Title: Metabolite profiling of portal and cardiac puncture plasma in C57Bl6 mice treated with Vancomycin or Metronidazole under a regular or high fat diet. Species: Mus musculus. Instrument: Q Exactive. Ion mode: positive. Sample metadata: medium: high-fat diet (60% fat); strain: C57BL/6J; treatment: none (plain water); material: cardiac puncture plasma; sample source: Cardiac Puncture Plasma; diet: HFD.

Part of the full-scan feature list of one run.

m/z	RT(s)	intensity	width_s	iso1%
231.121	115	1.9e7	2	12
291.178	115	9.0e6	3	16
372.124	115	8.3e6	3	19
277.162	115	3.2e6	2	14
271.152	115	3.0e6	4	15
217.106	116	8.1e6	2	11
301.116	116	3.2e6	2	18
402.085	116	2.9e6	2	19
498.285	116	2.8e6	2	27
686.463	116	4.1e7	2	38
228.194	116	1.7e7	2	13
214.179	116	3.1e6	2	13
199.045	119	1.1e7	8	6
188.065	119	2.9e7	6	-
232.074	119	3.5e6	7	12
156.039	119	1.0e7	5	6
231.071	120	4.7e7	7	-
273.167	137	2.5e7	4	15
255.157	137	4.8e6	5	15
291.178	137	4.5e6	4	15
199.095	138	3.4e6	3	11
259.152	139	5.5e6	2	13
169.085	139	5.1e6	3	9
301.116	139	4.5e6	5	17
333.142	139	3.4e6	5	-
151.074	139	2.8e6	3	9
228.194	139	3.9e7	2	13
245.136	139	2.3e7	3	12
227.126	139	2.2e7	3	12
214.179	139	1.1e7	2	12
244.189	139	5.8e6	2	13
263.147	139	2.9e6	3	13
226.179	140	4.2e6	2	16
207.158	140	4.0e6	3	11
213.111	140	7.5e6	5	12
231.071	140	8.0e7	4	7
188.065	140	4.3e7	4	6
199.045	140	1.3e7	4	6
156.039	140	1.2e7	4	5
615.427	140	2.8e6	3	34
274.076	141	3.8e6	6	8
287.194	151	6.4e6	17	-
174.050	171	3.4e6	2	5
127.049	171	8.0e6	20	5
217.055	171	4.2e6	18	-
247.106	171	2.9e6	14	14
174.050	173	3.4e6	3	-
220.116	178	8.1e6	18	-
245.075	183	3.2e6	21	-
113.034	183	1.3e7	21	5
686.463	194	1.3e7	25	39
617.174	200	7.3e6	10	22
616.171	202	1.8e7	11	-
669.174	202	1.2e7	13	40
124.086	203	3.8e6	13	7
159.050	211	3.6e6	4	-
159.050	218	6.0e6	8	4
159.050	220	5.6e6	4	-
123.054	221	3.4e7	3	-
123.055	224	4.3e7	9	7
151.096	231	3.5e6	7	-
151.096	235	3.5e6	9	-
250.092	241	4.1e6	12	-
90.054	246	3.7e6	1	-
133.060	246	2.4e7	2	-
133.060	248	4.2e7	2	-
115.050	248	2.9e7	7	5
90.054	248	8.5e6	2	4
475.834	249	8.5e6	9	9
473.836	249	2.9e6	9	9
133.060	249	4.3e7	1	5
133.060	250	3.9e7	3	0
245.075	254	6.4e6	13	-
195.122	255	6.0e6	12	8
153.065	260	4.3e6	6	8
173.066	264	3.2e6	7	5
139.049	272	5.0e6	6	6
244.062	280	4.2e6	9	11
130.158	280	3.1e6	13	10
74.096	281	3.1e6	3	4
81.016	281	1.7e7	1	-
126.021	281	3.3e6	2	2
168.031	281	2.9e6	1	4
79.021	281	6.0e8	1	-
80.020	281	4.9e6	1	7
79.021	282	1.8e9	1	-
74.096	282	3.7e6	5	-
80.024	283	6.0e7	1	-
80.020	284	2.4e7	2	-
81.025	284	7.5e6	3	-
79.021	284	3.2e9	2	-
79.021	285	3.3e9	1	-
80.024	285	8.0e7	2	10
80.020	285	3.1e7	2	-
158.037	285	1.2e7	9	-
81.016	286	1.9e8	7	2
79.021	287	3.6e9	3	-
157.034	287	3.2e8	9	-
159.030	287	2.8e7	8	5
158.034	287	5.0e6	8	-
80.020	287	2.7e7	2	-
79.021	288	3.4e9	3	-
80.020	288	2.9e7	1	-
239.147	288	2.8e6	11	-
120.047	290	4.6e6	15	-
79.021	291	3.0e9	3	-
81.025	292	5.1e6	1	-
80.020	293	1.7e7	1	-
198.096	294	2.8e7	9	-
180.085	294	1.2e7	8	-
80.020	294	1.5e7	4	-
137.045	294	7.2e6	7	-
80.024	295	3.4e7	1	-
80.024	296	3.2e7	1	-
145.049	296	3.4e6	9	9
81.016	297	4.8e7	2	-
79.021	298	7.8e8	3	-
203.051	298	4.2e7	3	6
137.045	300	3.1e6	3	-
153.065	300	3.6e7	5	7
79.021	301	4.8e8	2	-
627.529	301	1.4e7	4	45
80.020	301	3.9e6	3	-
79.021	303	3.9e8	2	-
81.016	303	1.9e7	3	-
79.021	304	3.4e8	1	-
268.102	305	1.4e7	5	-
79.021	305	3.1e8	2	-
79.021	307	2.5e8	1	-
79.021	307	2.5e8	2	-
79.021	310	1.9e8	3	-
300.199	311	2.8e6	8	13
81.016	312	8.1e6	1	-
81.016	313	8.3e6	2	-
257.072	313	5.6e6	7	9
79.021	316	1.3e8	2	-
79.021	317	1.3e8	2	-
81.016	317	6.4e6	5	-
79.021	318	1.1e8	2	-
550.625	320	4.1e6	4	41
79.021	322	9.9e7	1	0
79.021	323	8.9e7	2	-
81.016	325	4.1e6	17	-
79.021	326	8.0e7	2	-
244.077	326	3.3e6	5	9
79.021	326	7.6e7	1	-
776.551	330	5.3e6	3	48
752.551	331	2.8e6	3	47
748.520	331	4.6e6	3	48
792.546	332	2.8e6	3	50
778.567	333	3.0e6	3	49
326.375	334	2.2e7	3	24
768.546	334	7.8e6	3	47
766.529	334	2.9e6	4	43
79.021	335	5.2e7	7	2
764.515	335	8.6e6	3	48
740.516	336	3.9e6	3	45
360.359	336	6.1e6	3	27
298.344	337	6.8e6	3	21
742.531	338	2.9e6	3	47
744.547	338	8.9e6	3	46
332.328	339	3.0e7	3	24
79.021	340	4.5e7	2	-
716.516	340	4.0e6	3	44
79.021	342	4.5e7	3	-
304.297	342	7.0e6	3	23
494.209	343	9.7e6	9	28
79.021	346	4.3e7	4	0
368.422	346	5.5e6	3	27
79.021	348	3.9e7	1	-
79.021	349	3.8e7	4	-
74.096	350	2.8e6	4	-
74.096	352	2.9e6	1	-
74.096	354	3.0e6	3	-
214.251	357	1.0e7	3	14
74.096	357	3.1e6	2	-
79.021	357	3.2e7	2	-
309.055	357	8.1e6	4	10
79.021	359	2.9e7	1	-
217.153	359	4.2e6	6	-
487.175	359	3.0e6	4	21
74.096	360	3.3e6	3	-
79.021	361	2.9e7	6	0
244.091	361	5.9e6	5	9
112.050	361	4.7e6	5	5
266.073	362	3.6e6	3	11
387.081	363	1.1e8	3	19
130.158	364	1.6e8	4	0
131.162	364	1.4e7	4	4
203.138	365	9.3e6	4	9
74.096	365	3.4e6	4	6
79.021	366	2.5e7	2	-
74.096	366	3.7e6	3	-
455.185	368	7.6e6	2	18
112.050	368	7.1e6	3	4
223.106	368	4.1e6	3	12
79.021	370	2.1e7	1	-
74.096	370	3.8e6	2	-
79.021	370	2.2e7	3	-
74.096	370	3.9e6	6	-
365.102	371	3.4e6	3	-
150.057	371	3.2e6	4	6
543.236	372	3.0e6	3	-
417.128	373	3.3e6	3	-
187.021	374	9.9e7	4	8
121.087	374	5.0e6	4	-
204.048	374	6.9e9	4	8
245.073	374	1.4e8	6	10
228.047	374	3.5e7	5	9
104.061	374	1.7e7	3	9
222.058	375	6.3e6	4	-
103.053	375	5.4e6	4	13
167.015	375	5.2e6	3	-
329.061	375	1.6e8	3	10
247.069	375	6.8e6	5	-
579.089	376	7.2e6	3	-
454.075	376	3.2e6	3	-
230.083	376	3.2e6	2	-
128.017	376	1.3e7	1	-
704.101	376	6.4e6	2	27
126.021	377	3.4e8	2	2
626.075	377	4.9e6	2	-
74.096	377	3.6e6	3	-
108.011	377	3.6e6	3	-
251.035	377	5.1e7	3	4
376.048	377	3.7e6	3	-
501.063	378	6.1e6	2	14
167.047	378	3.1e6	4	-
526.290	378	4.5e6	3	31
79.021	379	1.8e7	2	-
135.080	379	9.4e6	3	10
74.096	379	4.5e6	1	-
152.106	379	3.6e6	3	11
148.003	379	9.7e6	5	2
216.067	380	6.3e6	3	10
74.096	381	4.9e6	4	-
79.021	382	1.7e7	3	-
160.075	383	5.4e6	2	11
202.052	384	1.9e8	4	8
243.078	384	1.1e7	5	-
403.096	384	9.9e6	4	17
482.321	384	8.5e6	3	26
502.290	384	4.2e6	3	26
185.026	384	6.2e6	4	10
413.284	385	1.9e7	3	21
74.096	387	4.8e6	6	-
79.021	387	1.4e7	1	-
397.289	387	4.5e6	3	21
478.290	387	3.9e6	4	27
454.290	388	8.4e6	3	22
309.178	389	1.5e8	4	17
331.160	389	8.4e6	4	17
427.300	389	1.3e8	6	22
74.096	389	4.7e6	1	-
429.306	390	3.5e6	6	-
74.096	391	5.5e6	3	-
79.021	392	1.2e7	2	-
74.096	393	5.6e6	4	5
79.021	393	1.0e7	2	-
115.069	394	2.9e6	1	2
445.310	394	1.4e7	4	22
136.047	394	5.3e6	3	4
114.065	394	7.3e7	3	0
227.123	395	4.6e6	3	8
115.069	395	3.2e6	2	2
173.070	396	3.2e6	3	10
86.948	398	3.1e6	1	-
205.096	399	3.3e7	3	11
188.069	399	1.5e7	3	11
782.562	399	1.5e8	3	50
86.950	399	5.6e6	3	-
86.949	399	4.3e6	3	-
87.061	399	2.8e6	3	1
780.546	400	4.5e6	3	50
87.396	400	4.9e6	2	-
234.068	400	3.9e6	3	11
768.582	400	3.5e6	3	54
784.575	401	5.2e7	4	-
785.581	401	2.2e7	3	-
87.397	401	6.2e6	3	-
786.593	402	2.1e8	3	49
87.398	402	7.7e6	2	-
87.509	402	3.9e6	3	-
87.508	402	2.8e6	3	-
429.315	402	2.8e6	3	26
772.578	403	5.0e6	4	57
756.546	403	7.6e6	6	44
84.393	403	3.7e6	2	-
84.283	404	1.1e7	2	-
84.282	404	7.9e6	2	-
84.394	404	5.1e6	5	-
758.562	405	3.3e8	5	48
84.283	405	1.3e7	1	-
84.395	405	5.8e6	3	-
84.283	406	1.2e7	3	-
74.096	406	2.8e6	9	-
746.599	407	3.8e6	3	50
732.548	407	6.8e6	3	42
79.021	408	7.3e6	3	-
734.563	408	2.4e7	3	43
166.085	408	7.7e6	1	-
74.096	408	6.8e6	2	-
74.096	409	8.4e6	1	-
174.135	410	2.8e7	1	-
166.085	411	8.2e7	3	10
120.080	411	1.8e7	3	8
79.021	411	7.9e6	5	-
174.135	412	3.6e7	2	9
128.130	412	5.3e6	2	7
173.129	412	3.5e6	3	-
74.096	412	1.1e7	3	-
79.021	412	7.5e6	2	-
74.096	413	1.2e7	1	5
74.096	414	1.3e7	1	4
74.096	415	1.3e7	4	5
172.151	416	8.3e6	1	-
79.021	417	7.3e6	5	-
165.054	417	4.9e6	2	-
182.080	418	3.7e7	3	9
136.075	418	3.5e6	3	8
171.148	418	5.2e8	3	10
363.270	418	2.6e7	5	19
341.288	418	4.9e6	3	21
72.080	418	3.7e6	3	6
193.130	419	1.2e8	5	9
172.145	419	3.4e6	4	8
74.096	420	1.2e7	2	-
102.127	422	2.9e6	6	-
74.096	422	1.4e7	2	-
132.101	423	7.9e6	1	-
86.096	423	2.9e6	1	-
74.096	424	1.5e7	3	5
132.101	425	6.5e7	2	7
86.096	426	1.3e7	4	5
133.104	426	5.3e6	2	2
176.065	426	3.5e6	4	7
79.021	427	6.5e6	6	-
79.021	427	5.9e6	1	-
74.096	428	2.3e7	1	0
74.096	429	2.2e7	3	0
150.057	429	1.7e7	1	-
785.645	430	7.2e6	5	50
150.057	431	3.1e7	3	5
133.031	431	4.7e6	3	5
132.101	431	1.3e7	2	-
284.242	431	4.1e6	4	13
86.096	433	8.9e6	2	5
787.661	433	7.1e6	6	47
79.021	433	5.9e6	4	-
759.630	433	2.9e6	5	53
132.101	433	4.4e7	3	7
86.096	434	9.0e6	3	5
74.096	435	1.2e7	1	-
731.600	435	3.3e6	4	47
79.021	436	5.3e6	2	-
74.096	437	1.2e7	3	-
703.568	438	2.8e7	4	44
79.021	438	5.8e6	3	-
701.553	439	5.5e6	4	42
74.096	440	1.2e7	1	-
116.106	440	4.6e6	3	6
79.021	440	5.4e6	5	-
90.976	440	3.8e6	1	-
90.976	441	1.5e7	1	-
158.963	441	8.2e6	1	-
725.550	442	4.4e6	6	41
74.096	444	4.8e6	2	-
226.950	445	2.7e8	6	-
90.976	445	1.2e8	6	-
158.963	445	7.9e7	6	-
362.923	445	4.2e7	6	-
430.911	445	4.0e7	6	7
498.898	445	2.3e7	6	8
294.936	445	2.2e7	6	5
566.884	445	1.4e7	6	9
634.871	445	1.2e7	6	11
702.857	445	1.0e7	6	11
770.843	445	7.7e6	6	14
227.953	446	9.0e6	6	-
228.954	446	3.0e6	6	2
74.096	448	9.3e6	3	-
90.976	448	7.1e7	2	-
74.096	448	1.1e7	2	-
74.096	449	1.2e7	1	-
118.085	449	5.5e6	1	-
162.049	449	4.2e6	1	-
74.096	450	1.4e7	1	5
102.127	450	3.3e6	1	-
74.096	451	1.3e7	2	-
298.022	451	5.4e6	3	7
118.085	451	4.4e7	1	-
162.049	451	2.2e7	2	-
72.080	451	7.0e6	1	-
79.021	451	5.4e6	2	-
118.085	452	5.9e7	2	0
162.049	452	2.3e7	1	5
119.089	452	3.4e6	3	3
72.080	452	8.7e6	2	5
170.099	453	4.5e6	4	5
80.130	453	3.8e6	4	5
